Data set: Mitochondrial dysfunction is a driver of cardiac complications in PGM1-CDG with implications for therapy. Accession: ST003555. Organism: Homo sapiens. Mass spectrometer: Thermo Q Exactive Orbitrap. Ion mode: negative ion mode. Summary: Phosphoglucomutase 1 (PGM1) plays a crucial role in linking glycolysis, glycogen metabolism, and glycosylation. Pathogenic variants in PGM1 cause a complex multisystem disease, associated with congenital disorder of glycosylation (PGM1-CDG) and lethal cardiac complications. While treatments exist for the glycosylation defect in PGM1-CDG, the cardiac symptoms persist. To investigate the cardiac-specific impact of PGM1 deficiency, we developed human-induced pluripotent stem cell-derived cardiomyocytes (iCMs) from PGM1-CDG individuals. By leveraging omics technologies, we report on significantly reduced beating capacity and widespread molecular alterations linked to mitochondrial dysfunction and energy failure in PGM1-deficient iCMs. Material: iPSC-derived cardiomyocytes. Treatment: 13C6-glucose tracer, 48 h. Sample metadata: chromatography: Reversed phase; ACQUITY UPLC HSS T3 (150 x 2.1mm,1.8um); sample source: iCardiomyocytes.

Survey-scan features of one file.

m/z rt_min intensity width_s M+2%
130.944 11.26 1.4e7 6 -
119.035 11.26 6.3e6 9 -
100.934 11.29 6.6e6 14 -
352.157 11.29 4.8e6 153 -
332.199 11.29 5.3e5 61 -
155.002 11.30 9.2e6 12 -
116.921 11.30 3.9e6 37 -
230.176 11.30 5.9e5 187 -
130.944 11.34 1.4e7 4 -
158.119 11.34 5.5e6 60 -
117.056 11.34 3.1e6 23 -
169.017 11.34 1.2e6 55 -
176.909 11.34 8.3e5 216 -
158.893 11.34 7.1e5 7 -
362.050 11.35 5.5e5 15 -
87.008 11.36 1.8e6 4 -
87.045 11.40 8.8e6 4 -
390.231 11.40 5.7e5 60 -
156.001 11.44 5.3e5 203 -
155.002 11.45 9.2e6 12 -
232.979 11.45 5.8e5 173 -
130.944 11.46 1.3e7 8 -
204.088 11.46 1.8e6 36 -
101.024 11.47 1.1e7 6 -
130.944 11.49 1.4e7 8 -
87.045 11.49 1.3e7 9 -
119.035 11.49 5.9e6 7 -
121.030 11.49 4.2e6 160 -
132.923 11.49 4.1e6 9 -
116.921 11.49 3.9e6 17 -
89.024 11.49 3.9e6 85 -
96.970 11.51 1.1e7 9 -
158.893 11.56 6.1e5 12 -
159.122 11.56 5.4e5 199 -
155.002 11.63 8.6e6 4 -
87.045 11.64 1.7e7 4 -
130.944 11.66 1.4e7 5 -
96.970 11.66 9.2e6 75 -
234.134 11.68 2.0e6 139 -
153.019 11.69 7.5e5 35 -
101.024 11.71 1.6e7 2 -
100.934 11.71 6.7e6 19 -
117.929 11.72 3.6e6 140 -
158.893 11.72 6.2e5 67 -
130.944 11.74 1.5e7 9 -
132.923 11.74 4.7e6 31 -
189.034 11.74 8.2e5 14 -
192.034 11.74 8.2e5 15 -
128.950 11.75 7.8e5 235 -
195.044 11.76 1.3e6 15 -
101.934 11.76 8.3e5 219 -
117.919 11.77 1.0e6 230 -
116.921 11.78 4.4e6 10 -
113.926 11.78 2.0e6 238 -
131.944 11.78 1.8e6 238 -
156.067 11.78 1.8e6 52 -
130.944 11.84 1.4e7 7 -
119.035 11.84 6.0e6 31 -
116.921 11.84 4.1e6 6 -
212.075 11.88 7.5e6 99 -
155.002 11.90 9.2e6 3 -
158.119 11.90 6.4e6 153 -
122.025 11.90 4.2e6 155 -
117.056 11.90 4.0e6 81 -
172.958 11.90 3.0e6 174 -
133.051 11.90 1.4e6 88 -
170.082 11.90 1.3e6 275 -
174.113 11.90 1.2e6 218 -
118.030 11.90 8.6e5 284 -
184.061 11.90 6.5e5 31 -
101.023 11.90 6.2e5 3 -
133.924 11.90 5.9e5 199 -
211.022 11.90 5.2e5 53 -
233.103 11.90 5.1e5 72 -
130.944 12.00 1.3e7 8 -
300.106 12.02 1.3e6 16 -
219.107 12.03 4.5e6 15 -
437.214 12.03 6.7e5 10 -
318.028 12.04 6.1e5 17 -
116.921 12.07 3.6e6 14 -
155.002 12.08 8.0e6 10 -
87.009 12.12 1.5e7 2 -
200.166 12.15 1.6e6 86 -
130.944 12.17 1.5e7 13 -
103.040 12.17 1.0e7 5 -
155.002 12.17 8.0e6 9 -
100.934 12.17 6.8e6 8 -
227.041 12.17 7.8e5 107 -
172.098 12.22 3.8e6 158 -
145.051 12.22 1.6e6 68 -
171.066 12.22 1.3e6 52 -
100.934 12.23 6.7e6 26 -
116.921 12.23 4.0e6 37 -
228.160 12.23 5.2e5 200 -
130.944 12.26 1.4e7 6 1
103.040 12.26 9.5e6 6 -
346.055 12.26 1.1e6 16 -
351.071 12.26 7.7e5 13 -
113.061 12.26 5.5e5 123 -
132.923 12.27 4.5e6 23 -
130.944 12.31 1.4e7 2 -
155.002 12.36 7.3e6 6 -
130.944 12.39 1.4e7 3 -
99.045 12.39 3.9e6 34 -
141.056 12.39 9.1e5 52 -
119.035 12.43 4.8e6 4 -
202.072 12.43 5.7e5 46 -
183.027 12.44 2.8e6 60 -
102.028 12.44 1.6e6 57 -
130.944 12.46 1.3e7 6 -
114.092 12.46 3.3e6 65 -
141.056 12.46 7.4e5 3 -
147.030 12.50 5.0e5 7 -
147.066 12.52 2.7e6 60 -
187.061 12.52 5.4e5 107 -
132.923 12.53 4.0e6 86 -
219.143 12.53 1.1e6 179 -
130.944 12.54 1.1e7 2 -
204.981 12.56 2.0e6 14 -
178.051 12.59 3.7e6 15 -
218.140 12.60 1.0e7 199 -
119.035 12.60 4.7e6 10 -
180.058 12.62 2.4e6 16 -
141.056 12.62 9.9e5 13 -
169.017 12.67 1.3e6 152 -
147.030 12.69 7.1e5 10 -
189.077 12.69 6.3e5 68 -
113.024 12.69 5.7e5 151 -
181.051 12.70 2.1e6 15 -
188.093 12.70 1.2e6 47 -
141.056 12.73 1.2e6 8 -
147.030 12.74 7.7e5 3 -
186.974 12.74 6.2e5 163 -
101.024 12.77 1.4e7 8 -
175.098 12.77 5.9e5 53 -
155.002 12.78 7.6e6 28 -
100.934 12.78 6.0e6 80 -
116.921 12.78 3.5e6 8 -
130.944 12.84 1.2e7 9 -
94.981 12.84 2.9e6 203 -
108.996 12.84 1.4e6 147 -
157.051 12.85 5.4e5 58 -
141.056 12.86 1.3e6 34 -
155.002 12.94 8.0e6 60 -
154.087 12.94 4.1e6 67 -
116.921 12.94 3.5e6 61 -
144.067 12.94 1.4e6 31 -
215.184 12.95 5.7e5 160 -
176.039 12.98 1.3e6 14 -
117.019 13.01 6.6e6 19 -
119.035 13.01 5.0e6 5 -
209.067 13.01 5.4e5 103 -
169.048 13.02 3.8e6 48 -
158.082 13.02 2.1e6 32 -
246.171 13.02 5.6e5 70 -
117.019 13.10 1.0e7 5 -
119.035 13.11 4.4e6 8 -
103.004 13.11 1.7e6 24 -
122.061 13.13 5.7e5 219 -
159.066 13.13 6.9e5 116 -
88.049 13.14 7.0e6 31 -
120.029 13.14 5.0e6 3 -
186.077 13.14 5.4e5 130 -
242.140 13.15 5.6e5 96 -
112.986 13.17 8.8e6 10 -
130.944 13.19 1.1e7 4 -
120.029 13.24 1.5e7 9 -
112.986 13.25 1.1e7 11 -
261.072 13.26 1.3e6 21 -
121.033 13.27 7.2e6 14 -
119.035 13.27 5.0e6 15 -
150.056 13.27 8.8e5 267 -
118.023 13.28 9.4e6 8 -
87.009 13.28 8.9e6 5 -
113.022 13.28 1.3e6 149 -
127.040 13.28 1.1e6 75 -
130.944 13.30 1.0e7 3 -
147.030 13.30 3.3e6 14 -
73.030 13.30 1.5e6 35 -
120.029 13.31 1.3e7 8 -
243.081 13.31 1.8e6 13 -
99.006 13.31 6.0e5 158 -
119.026 13.32 1.6e7 7 -
199.022 13.36 5.3e5 22 -
133.014 13.40 1.0e7 10 -
99.009 13.41 1.1e6 68 -
247.057 13.41 1.3e6 17 18
212.035 13.46 1.3e6 5 -
141.056 13.46 9.8e5 7 -
115.040 13.49 8.0e6 15 -
130.944 13.51 1.1e7 14 -
196.013 13.51 1.0e6 16 -
147.030 13.54 9.2e6 11 -
191.020 13.54 1.3e6 20 -
212.911 13.54 8.8e5 19 -
112.986 13.55 1.3e7 9 -
115.040 13.57 1.2e7 5 -
78.959 13.57 2.0e6 12 -
258.207 13.57 5.3e5 34 -
210.028 13.58 1.3e7 16 18
